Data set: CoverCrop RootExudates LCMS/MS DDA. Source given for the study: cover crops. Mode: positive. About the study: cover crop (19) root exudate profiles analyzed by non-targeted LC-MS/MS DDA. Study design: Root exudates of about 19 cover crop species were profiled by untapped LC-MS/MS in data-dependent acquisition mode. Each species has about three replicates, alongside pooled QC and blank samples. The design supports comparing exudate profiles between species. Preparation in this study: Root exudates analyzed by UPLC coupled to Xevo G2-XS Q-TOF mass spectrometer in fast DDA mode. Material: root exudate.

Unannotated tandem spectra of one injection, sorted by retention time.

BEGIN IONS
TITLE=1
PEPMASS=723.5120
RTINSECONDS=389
115.962 57
246.138 47
309.119 59
336.128 45
363.227 53
387.226 88
556.529 59
585.140 69
596.026 50
637.264 47
642.907 100
666.742 50
677.223 79
686.484 66
704.908 78
706.932 48
707.448 57
711.409 53
END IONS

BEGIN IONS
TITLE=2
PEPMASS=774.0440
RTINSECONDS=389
184.120 2
378.327 2
404.221 2
430.412 2
432.221 2
517.894 1
549.053 1
601.906 2
629.777 2
630.755 1
638.241 2
679.934 2
712.972 2
714.454 2
720.823 2
739.417 2
769.794 2
774.053 100
END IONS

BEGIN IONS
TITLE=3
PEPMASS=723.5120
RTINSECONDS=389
348.176 5
367.031 4
438.323 4
477.211 4
538.234 4
558.474 9
571.193 4
624.546 8
644.489 4
645.211 5
645.498 4
647.120 5
676.919 5
687.032 4
704.047 6
706.555 4
715.059 6
723.522 100
END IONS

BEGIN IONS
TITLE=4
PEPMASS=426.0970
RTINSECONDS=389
114.092 12
196.175 4
220.189 6
235.102 8
238.032 4
271.075 4
276.723 6
293.182 4
326.276 5
327.066 100
328.072 10
333.280 8
341.789 6
365.246 10
369.161 6
378.313 6
408.252 5
418.360 8
END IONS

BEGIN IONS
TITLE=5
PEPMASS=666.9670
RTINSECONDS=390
303.119 64
322.261 72
361.072 74
361.094 74
461.228 92
464.019 97
464.329 79
488.178 77
567.110 85
572.658 87
574.414 69
597.249 100
624.138 72
624.186 90
627.455 90
632.748 74
637.411 85
658.367 77
END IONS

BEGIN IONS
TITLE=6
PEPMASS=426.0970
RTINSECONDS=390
112.111 7
114.093 34
140.013 6
148.118 7
155.126 14
229.123 7
229.197 7
240.185 5
243.148 8
302.078 4
302.104 5
306.175 10
327.067 100
328.066 30
328.083 12
329.206 22
366.200 6
390.194 5
END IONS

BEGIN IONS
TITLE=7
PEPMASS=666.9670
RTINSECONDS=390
199.148 100
257.149 27
340.253 26
346.174 27
354.276 24
394.098 51
420.508 24
421.085 23
437.245 64
453.080 44
461.026 24
495.438 28
556.129 33
579.935 28
624.851 31
632.842 24
635.441 25
659.517 44
END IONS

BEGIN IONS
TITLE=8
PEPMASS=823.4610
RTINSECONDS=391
166.119 1
297.176 2
343.056 1
461.105 1
550.979 1
577.257 1
591.216 1
646.922 1
648.544 1
656.973 1
702.416 1
704.267 1
730.959 1
742.068 2
750.423 2
795.892 2
805.437 2
823.464 100
END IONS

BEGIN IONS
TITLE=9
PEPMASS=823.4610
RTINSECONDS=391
290.797 1
327.171 1
383.972 1
398.169 2
464.234 2
478.705 1
522.079 1
532.152 1
699.983 1
700.063 1
709.331 1
720.478 1
723.937 1
741.933 1
783.972 1
785.328 2
787.806 1
823.467 100
END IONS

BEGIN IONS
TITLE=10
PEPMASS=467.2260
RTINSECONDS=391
114.090 58
196.172 54
207.109 45
220.188 25
228.170 28
276.735 35
279.130 41
303.015 38
356.229 38
387.241 32
413.224 53
418.857 49
435.348 38
438.222 33
449.246 26
458.241 57
458.761 31
467.230 100
END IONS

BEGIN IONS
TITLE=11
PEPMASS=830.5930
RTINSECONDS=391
207.077 3
259.168 3
330.141 2
499.097 3
560.957 3
627.269 3
643.120 3
674.066 3
739.727 2
743.915 5
757.297 2
768.166 4
785.053 4
790.772 4
802.926 3
822.337 4
822.370 2
830.587 100
END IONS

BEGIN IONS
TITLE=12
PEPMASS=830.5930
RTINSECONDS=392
313.116 2
345.133 2
347.208 5
382.213 2
440.318 2
579.116 2
595.920 2
659.965 6
663.198 2
665.209 2
720.224 2
737.466 2
755.121 2
774.310 2
780.581 2
792.324 2
823.479 2
830.588 100
END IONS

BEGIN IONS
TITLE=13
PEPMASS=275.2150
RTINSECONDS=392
91.051 11
91.056 10
94.070 9
105.037 12
111.093 100
115.060 8
135.076 9
140.073 15
145.033 9
147.077 15
154.062 10
159.079 12
193.174 48
194.114 8
194.124 14
194.175 17
208.060 10
234.146 8
END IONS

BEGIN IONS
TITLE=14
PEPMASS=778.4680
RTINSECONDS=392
99.049 19
133.086 51
133.911 23
161.085 16
177.121 34
337.188 41
384.946 15
391.225 16
391.250 22
542.692 21
568.707 15
703.007 25
734.532 15
761.441 18
761.472 46
762.460 23
768.590 21
778.474 100
END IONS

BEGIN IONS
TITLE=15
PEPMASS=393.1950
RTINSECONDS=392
83.085 19
114.092 16
115.092 27
150.034 13
161.095 22
166.124 20
220.207 22
245.090 13
246.194 13
261.204 21
304.961 12
318.185 14
334.092 14
335.174 67
335.188 100
353.181 33
375.202 27
393.198 22
END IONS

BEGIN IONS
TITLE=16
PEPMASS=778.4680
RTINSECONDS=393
99.043 46
177.118 31
249.135 18
260.158 26
341.268 20
383.178 18
529.372 21
601.370 28
603.598 28
708.386 32
738.999 18
751.715 25
761.425 29
761.453 100
761.478 82
762.442 36
762.468 46
768.563 19
END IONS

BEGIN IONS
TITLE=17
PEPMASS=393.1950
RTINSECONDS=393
144.074 12
155.129 13
180.143 19
203.103 20
222.118 19
226.157 27
237.115 23
247.046 16
265.118 17
294.250 13
298.091 14
309.181 13
311.066 13
335.181 73
335.196 100
336.182 23
339.202 13
375.216 53
END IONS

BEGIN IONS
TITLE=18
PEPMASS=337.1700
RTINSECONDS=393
123.042 10
123.052 4
124.050 2
163.079 4
178.097 2
181.080 6
181.090 10
183.100 3
203.104 18
221.116 43
222.133 2
237.142 2
237.156 5
261.148 27
279.157 100
280.158 6
280.172 5
319.187 11
END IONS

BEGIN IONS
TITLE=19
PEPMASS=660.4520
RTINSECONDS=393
181.087 3
308.233 2
335.665 2
371.177 4
411.689 3
419.206 2
419.229 3
424.223 5
554.853 2
583.743 3
613.730 2
624.491 2
631.979 2
638.933 2
644.199 2
652.890 2
655.234 2
660.458 100
END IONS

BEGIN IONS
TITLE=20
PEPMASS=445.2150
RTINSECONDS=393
127.080 41
189.063 45
196.185 55
197.077 55
206.159 53
209.174 38
223.069 46
231.168 39
253.189 53
300.262 38
314.284 43
320.153 47
360.310 49
397.305 65
402.256 41
416.208 100
428.180 45
436.245 99
END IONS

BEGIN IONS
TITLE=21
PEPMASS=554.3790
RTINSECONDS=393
245.125 17
266.097 20
279.089 23
280.063 18
301.067 19
319.151 28
319.236 17
326.271 15
367.295 20
401.344 20
417.851 100
424.306 52
430.942 20
445.344 21
495.831 17
500.963 18
523.757 19
530.974 19
END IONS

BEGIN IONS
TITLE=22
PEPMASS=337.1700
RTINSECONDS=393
123.041 5
163.069 4
163.075 8
181.083 9
203.108 11
221.116 60
222.112 2
222.122 4
237.149 4
261.146 21
262.154 3
279.157 100
280.162 8
319.189 13
END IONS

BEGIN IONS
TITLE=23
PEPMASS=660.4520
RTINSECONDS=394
113.120 100
117.087 32
156.044 24
207.062 22
260.102 32
294.039 22
318.226 22
361.272 47
404.019 52
414.037 38
460.229 23
507.358 34
565.284 37
580.920 22
589.279 33
630.922 57
651.739 23
652.245 31
END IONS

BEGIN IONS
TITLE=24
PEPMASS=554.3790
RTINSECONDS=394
112.114 2
157.058 3
343.089 5
347.144 2
386.281 6
405.133 4
409.231 3
430.959 5
462.992 4
473.109 3
489.314 5
499.764 2
513.415 3
533.020 7
536.390 8
540.885 4
546.362 4
554.387 100
END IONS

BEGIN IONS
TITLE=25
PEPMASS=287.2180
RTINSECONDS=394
105.031 3
120.095 5
121.030 4
123.092 100
124.100 8
145.910 4
152.144 3
160.050 3
205.171 68
206.171 10
208.093 4
228.162 5
242.204 3
246.210 3
259.180 5
260.146 5
260.848 3
273.146 3
END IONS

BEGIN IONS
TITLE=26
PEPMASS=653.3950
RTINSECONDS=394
87.044 44
144.078 45
164.042 69
187.985 30
226.073 31
375.188 41
437.212 40
460.234 33
499.988 31
540.244 35
563.301 44
574.924 39
594.586 37
607.387 100
613.989 37
631.378 31
644.986 52
648.458 58
END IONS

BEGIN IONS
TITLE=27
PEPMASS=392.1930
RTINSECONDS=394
100.114 36
114.092 43
181.082 47
211.140 55
223.140 47
235.116 39
236.162 44
248.212 41
264.157 36
274.223 43
277.242 55
282.094 100
292.233 100
293.220 54
310.236 92
349.184 44
349.204 51
351.149 77
END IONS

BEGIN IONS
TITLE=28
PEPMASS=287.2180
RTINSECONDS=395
107.076 3
123.094 97
124.095 5
129.978 4
135.120 3
137.089 4
140.125 6
147.090 6
158.007 4
165.025 3
176.899 6
176.948 3
194.868 4
205.170 100
206.172 14
207.097 3
215.099 6
216.151 5
END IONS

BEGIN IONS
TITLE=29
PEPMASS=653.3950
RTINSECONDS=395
227.116 46
349.895 49
353.791 85
410.856 47
453.176 49
476.439 47
479.537 58
523.272 67
529.337 61
537.934 46
546.232 57
571.095 40
576.256 65
586.097 100
614.348 64
626.061 60
645.973 47
647.090 61
END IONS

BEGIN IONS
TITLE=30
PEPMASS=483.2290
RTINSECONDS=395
112.894 41
114.091 100
161.134 42
163.119 48
328.827 41
333.256 41
357.160 44
358.283 44
362.189 61
365.177 41
368.301 45
371.277 44
381.243 44
382.191 64
402.314 48
409.211 39
426.277 44
451.228 41
END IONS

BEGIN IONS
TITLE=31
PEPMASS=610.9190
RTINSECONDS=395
239.172 4
290.234 8
297.263 9
353.078 5
402.232 7
428.121 4
448.372 6
455.030 5
493.074 5
500.474 10
506.292 6
533.231 6
552.246 15
554.298 5
563.070 5
583.630 5
589.342 5
610.923 100
END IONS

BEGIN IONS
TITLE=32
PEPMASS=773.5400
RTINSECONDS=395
245.143 4
331.087 2
519.043 2
608.096 2
649.335 5
666.414 2
669.081 2
673.885 3
678.223 2
680.114 3
687.214 2
691.950 4
735.328 3
739.430 3
751.933 2
756.318 3
770.746 3
773.548 100
END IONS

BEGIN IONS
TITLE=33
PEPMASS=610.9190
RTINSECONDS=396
283.109 51
317.855 51
338.184 65
465.991 82
470.143 60
484.342 71
525.695 45
528.176 51
529.279 73
530.990 45
568.349 65
569.296 100
591.909 62
593.274 56
595.689 71
599.627 53
601.092 47
601.373 47
END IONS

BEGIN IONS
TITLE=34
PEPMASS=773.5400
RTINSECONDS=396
295.007 31
337.117 94
345.121 26
353.226 29
451.093 26
484.769 37
501.315 33
562.274 28
574.209 32
612.330 36
687.234 27
694.998 100
695.403 27
739.457 33
744.786 28
746.305 28
749.518 40
766.528 30
END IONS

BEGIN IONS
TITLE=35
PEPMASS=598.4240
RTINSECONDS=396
170.157 17
265.231 26
283.233 30
284.225 34
313.747 20
350.088 17
355.191 16
374.060 44
389.970 19
397.302 21
467.349 58
480.388 17
494.289 16
506.816 21
580.442 39
582.240 27
584.594 31
598.430 100
END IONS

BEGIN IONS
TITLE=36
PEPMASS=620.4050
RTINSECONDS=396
116.921 32
161.106 100
177.095 65
265.107 38
271.147 60
320.909 39
325.135 34
332.023 32
338.227 76
352.255 35
405.148 41
441.736 56
521.243 31
533.343 36
544.102 34
547.109 92
574.319 33
602.373 86
END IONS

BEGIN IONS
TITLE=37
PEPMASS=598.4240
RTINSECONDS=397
114.087 36
166.120 25
266.212 59
285.102 18
321.241 23
342.166 20
353.222 20
367.267 18
397.312 21
406.152 30
467.352 100
470.063 22
541.175 26
576.243 20
580.446 34
581.319 31
581.347 20
590.435 20
END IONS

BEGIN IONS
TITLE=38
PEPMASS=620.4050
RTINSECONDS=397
114.091 55
207.070 80
316.086 73
409.301 100
421.094 55
441.969 67
462.290 94
472.201 57
491.034 57
493.275 82
520.980 59
522.279 55
526.859 61
526.984 82
554.417 65
587.307 71
604.348 67
611.392 90
END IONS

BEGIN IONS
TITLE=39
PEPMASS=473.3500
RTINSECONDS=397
97.068 22
114.090 27
115.108 16
166.122 14
170.103 18
278.213 15
292.012 15
313.276 15
357.082 15
374.243 17
374.270 17
374.720 15
391.196 13
391.291 100
391.306 44
392.139 15
392.284 21
432.832 22
END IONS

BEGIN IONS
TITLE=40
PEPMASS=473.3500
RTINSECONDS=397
114.100 62
157.104 44
220.187 58
227.161 100
236.105 43
243.029 82
260.138 64
297.199 49
298.995 46
353.761 47
361.811 89
370.257 56
374.268 88
377.186 69
429.252 49
440.383 93
456.247 69
465.271 49
END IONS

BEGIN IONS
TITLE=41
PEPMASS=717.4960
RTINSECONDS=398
99.035 8
99.045 27
99.050 9
174.123 7
353.722 7
393.289 6
470.988 7
507.109 8
517.130 8
551.877 9
553.919 6
618.940 6
634.981 7
654.842 15
673.200 7
691.920 8
700.451 6
717.493 100
END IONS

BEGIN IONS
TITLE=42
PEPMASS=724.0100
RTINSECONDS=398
133.094 5
311.280 5
416.108 3
433.298 4
438.921 3
466.401 4
511.730 3
522.208 6
597.222 3
631.011 3
636.491 4
650.818 5
702.372 4
702.483 3
716.017 7
716.409 3
716.484 3
724.019 100
END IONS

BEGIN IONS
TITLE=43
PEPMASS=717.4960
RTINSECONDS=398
99.048 7
117.054 3
133.088 5
161.080 4
283.175 4
319.169 3
372.229 4
408.218 4
487.482 3
568.086 3
593.885 3
632.162 6
647.039 3
652.343 3
655.339 3
709.803 3
713.163 3
717.507 100
END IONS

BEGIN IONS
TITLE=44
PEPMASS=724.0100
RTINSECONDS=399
246.148 7
410.347 8
495.586 6
525.806 14
540.354 6
544.278 6
589.888 7
590.886 12
607.302 10
609.874 6
632.309 9
643.037 8
653.776 10
658.835 6
688.632 6
707.844 5
711.426 6
724.008 100
END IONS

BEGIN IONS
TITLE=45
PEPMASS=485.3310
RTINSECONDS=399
138.129 9
166.120 12
211.182 7
265.219 7
266.211 100
267.221 8
283.238 30
284.217 32
285.217 8
285.228 16
301.255 8
302.242 9
372.298 7
376.774 6
439.238 6
445.202 11
467.368 7
473.277 7
END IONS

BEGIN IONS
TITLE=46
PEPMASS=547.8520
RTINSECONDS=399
98.100 63
146.041 53
277.890 75
282.091 100
286.704 51
310.222 51
313.142 96
420.693 67
429.155 61
453.331 73
470.358 67
500.285 51
518.340 51
530.343 51
531.269 76
532.379 57
533.354 57
543.402 59
END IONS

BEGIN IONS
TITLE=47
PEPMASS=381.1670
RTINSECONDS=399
86.072 41
89.054 63
123.043 35
141.015 83
156.108 48
171.081 35
182.084 33
207.116 100
264.193 42
265.229 41
267.106 41
271.101 44
271.178 42
278.164 33
282.111 36
323.100 38
341.935 44
364.197 40
END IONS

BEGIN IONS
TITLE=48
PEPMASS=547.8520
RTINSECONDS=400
171.086 72
176.004 46
255.179 46
268.003 72
319.115 65
340.251 43
356.150 47
365.124 50
373.252 53
382.443 100
400.229 54
424.805 51
448.813 49
455.729 62
466.300 54
471.684 68
478.726 54
518.798 46
END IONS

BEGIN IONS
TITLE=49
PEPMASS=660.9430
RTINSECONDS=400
166.091 8
264.051 12
281.141 7
362.192 6
399.284 9
406.748 9
414.167 10
439.725 8
484.321 7
540.881 7
584.268 8
612.818 7
619.161 10
625.780 12
627.226 11
641.992 8
652.425 8
660.941 100
END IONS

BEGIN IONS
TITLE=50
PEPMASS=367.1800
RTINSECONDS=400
133.035 36
165.052 39
191.127 41
193.088 51
195.114 35
235.135 54
235.993 35
237.077 37
237.110 41
251.128 38
279.119 45
293.132 100
302.142 38
307.197 44
309.158 39
309.169 71
310.193 44
349.194 37
END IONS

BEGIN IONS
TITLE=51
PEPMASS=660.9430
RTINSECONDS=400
112.120 100
133.084 100
157.095 71
184.909 68
209.081 84
227.053 95
283.897 68
316.134 74
380.750 71
393.283 76
496.974 100
541.445 71
541.912 100
578.871 97
580.363 71
584.936 100
589.403 97
652.296 76
END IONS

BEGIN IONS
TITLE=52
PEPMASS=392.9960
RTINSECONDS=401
100.111 67
105.048 44
119.044 29
150.130 33
160.151 30
196.173 92
213.203 34
220.178 46
220.190 43
235.135 47
237.111 100
237.123 54
322.254 82
335.180 42
348.258 49
375.211 51
375.266 62
377.205 45
END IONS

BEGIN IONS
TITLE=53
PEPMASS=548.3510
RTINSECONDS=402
128.083 68
180.083 36
276.154 38
310.857 53
351.089 73
370.123 39
375.669 41
406.208 54
425.709 50
445.169 76
455.375 100
476.027 50
496.779 95
504.322 39
508.388 50
525.737 39
529.344 38
530.257 42
END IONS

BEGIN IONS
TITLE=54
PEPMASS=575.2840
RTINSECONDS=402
114.095 30
139.009 30
192.135 35
232.110 100
286.115 30
333.065 35
361.292 57
365.226 38
409.339 30
461.254 32
468.218 35
501.179 68
528.697 61
535.128 67
536.256 45
552.154 35
557.339 34
567.833 89
END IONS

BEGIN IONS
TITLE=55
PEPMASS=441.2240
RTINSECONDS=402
59.053 27
133.106 24
151.099 21
152.114 37
154.122 35
192.146 20
206.123 25
225.874 66
256.216 23
268.974 53
282.902 25
298.117 20
337.014 19
341.796 100
357.224 20
360.229 29
380.303 31
383.213 48
END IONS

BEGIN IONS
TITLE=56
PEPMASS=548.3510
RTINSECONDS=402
99.045 68
161.103 79
317.195 50
324.751 57
341.262 100
351.197 89
365.210 70
398.219 64
408.103 50
414.812 52
458.966 73
464.246 59
469.269 79
483.303 93
504.004 75
510.726 54
531.849 80
540.396 64
END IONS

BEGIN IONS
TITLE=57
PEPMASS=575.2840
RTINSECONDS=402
207.090 13
210.070 9
285.135 11
297.217 10
363.053 10
365.013 20
372.139 10
399.233 8
399.807 12
409.192 11
410.319 12
434.394 10
434.955 10
475.473 9
507.377 9
534.331 9
566.782 12
575.290 100
END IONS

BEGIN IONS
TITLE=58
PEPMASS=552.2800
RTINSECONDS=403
100.113 20
110.103 21
213.048 24
213.187 35
233.041 21
235.134 26
243.078 26
265.125 24
300.208 28
303.255 50
313.667 21
336.707 30
347.200 21
412.238 100
435.080 21
496.443 21
523.296 35
543.306 35
END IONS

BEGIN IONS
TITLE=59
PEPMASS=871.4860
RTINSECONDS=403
140.061 2
427.340 2
537.009 2
568.217 2
575.152 2
585.865 2
623.278 2
690.864 2
699.301 3
743.581 3
745.767 4
760.364 2
787.853 2
801.359 3
824.964 3
839.920 2
855.805 2
871.493 100
END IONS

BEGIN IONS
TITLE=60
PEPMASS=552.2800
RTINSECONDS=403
126.133 30
138.134 36
199.094 30
213.124 27
320.164 28
339.228 30
368.684 30
372.258 26
376.008 27
385.938 27
421.266 30
430.356 28
441.265 53
448.655 35
451.288 27
452.762 30
523.785 100
534.370 28
END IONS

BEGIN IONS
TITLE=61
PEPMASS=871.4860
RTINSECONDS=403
351.227 2
386.222 2
476.292 2
493.193 2
530.270 3
544.251 2
621.283 2
632.415 2
681.104 2
687.459 2
691.958 2
739.412 2
754.375 2
823.735 2
836.937 2
853.415 2
854.960 2
871.494 100
END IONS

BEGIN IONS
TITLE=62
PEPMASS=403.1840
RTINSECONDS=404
177.052 100
191.114 54
193.084 81
227.166 44
238.156 56
245.166 83
252.184 43
286.201 40
289.138 50
295.162 43
300.160 43
316.132 54
321.166 44
329.184 69
359.175 44
362.292 49
363.181 39
363.207 53
END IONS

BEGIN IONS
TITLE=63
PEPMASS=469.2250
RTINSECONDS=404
112.100 45
115.098 51
156.139 91
175.036 78
178.969 50
182.156 45
183.100 49
195.160 45
210.155 62
213.197 75
242.137 59
248.214 100
265.139 51
287.153 65
354.051 46
424.275 82
429.135 59
439.369 57
END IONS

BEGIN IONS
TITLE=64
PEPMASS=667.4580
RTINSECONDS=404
122.042 39
207.060 32
221.113 34
328.133 74
356.022 100
359.272 47
393.729 42
461.052 47
463.093 31
496.690 49
499.177 34
504.102 38
509.228 39
534.347 32
550.223 36
555.321 34
564.998 38
603.825 39
END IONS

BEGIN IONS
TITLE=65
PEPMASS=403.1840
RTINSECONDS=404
100.114 34
110.032 47
112.111 100
121.068 55
149.096 36
152.109 73
189.168 42
209.177 38
220.980 39
223.130 45
241.150 55
261.110 43
266.267 85
302.224 54
322.187 35
341.097 43
343.106 35
367.234 87
END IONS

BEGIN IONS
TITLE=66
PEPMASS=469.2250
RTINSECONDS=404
126.090 36
155.134 37
165.064 40
167.107 36
171.138 33
194.158 49
210.144 76
210.169 33
220.111 45
266.234 34
268.217 100
276.733 52
277.239 43
282.731 38
296.249 39
328.330 39
331.286 47
387.218 35
END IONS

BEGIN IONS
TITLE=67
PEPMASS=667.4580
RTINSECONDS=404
139.007 53
181.120 65
249.054 61
355.924 57
390.772 74
410.116 65
434.305 100
448.238 63
467.965 71
473.216 57
515.051 63
552.585 57
567.311 57
576.845 74
623.032 61
631.201 65
632.338 59
640.829 67
END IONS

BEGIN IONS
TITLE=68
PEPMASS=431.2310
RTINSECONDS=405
149.030 29
155.121 34
168.146 57
173.085 52
178.128 33
189.130 39
209.121 38
212.173 100
213.187 38
247.112 44
262.100 30
315.203 74
339.206 40
359.180 31
391.173 37
391.213 32
396.186 33
413.178 74
END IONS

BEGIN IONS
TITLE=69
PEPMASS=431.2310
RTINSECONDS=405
114.092 100
114.098 50
125.027 65
145.105 45
149.019 42
177.096 85
182.164 65
201.114 54
208.100 46
209.080 43
221.193 48
229.045 56
250.150 50
277.039 42
278.149 43
324.246 53
374.207 56
395.148 48
END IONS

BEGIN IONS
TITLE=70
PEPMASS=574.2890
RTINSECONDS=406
103.078 25
196.168 39
285.242 27
350.127 24
459.730 24
461.073 100
464.243 29
470.728 26
480.492 31
502.775 28
516.204 29
534.354 24
545.281 36
545.791 31
556.279 29
556.317 32
557.221 52
565.313 32
END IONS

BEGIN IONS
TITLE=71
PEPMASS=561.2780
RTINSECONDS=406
216.124 36
254.213 27
305.167 56
385.903 34
391.250 25
453.199 28
475.236 32
478.985 25
507.244 38
524.236 32
527.289 35
531.792 35
533.263 43
533.714 35
535.300 40
543.295 30
553.778 48
561.274 100
END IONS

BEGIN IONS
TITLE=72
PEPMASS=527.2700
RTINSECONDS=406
143.082 39
207.065 44
250.179 100
250.191 46
265.098 39
279.212 39
316.110 44
325.207 56
347.930 52
378.140 51
428.087 45
437.235 46
441.323 80
450.209 56
466.077 44
492.248 52
505.347 55
522.281 56
END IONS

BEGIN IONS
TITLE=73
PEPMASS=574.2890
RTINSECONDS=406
112.109 39
199.060 48
215.177 41
257.182 100
277.960 39
300.128 56
307.088 73
326.176 44
367.239 44
376.217 78
390.703 59
416.280 59
488.242 41
489.319 42
497.214 44
518.765 47
546.275 41
556.376 64
END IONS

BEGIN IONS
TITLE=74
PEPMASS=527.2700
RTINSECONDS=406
142.082 42
163.085 75
209.123 100
227.117 72
245.107 74
250.195 39
254.248 39
265.104 48
266.115 52
284.203 46
332.113 43
343.123 94
375.214 46
405.736 70
439.732 81
454.732 57
498.267 48
514.870 52
END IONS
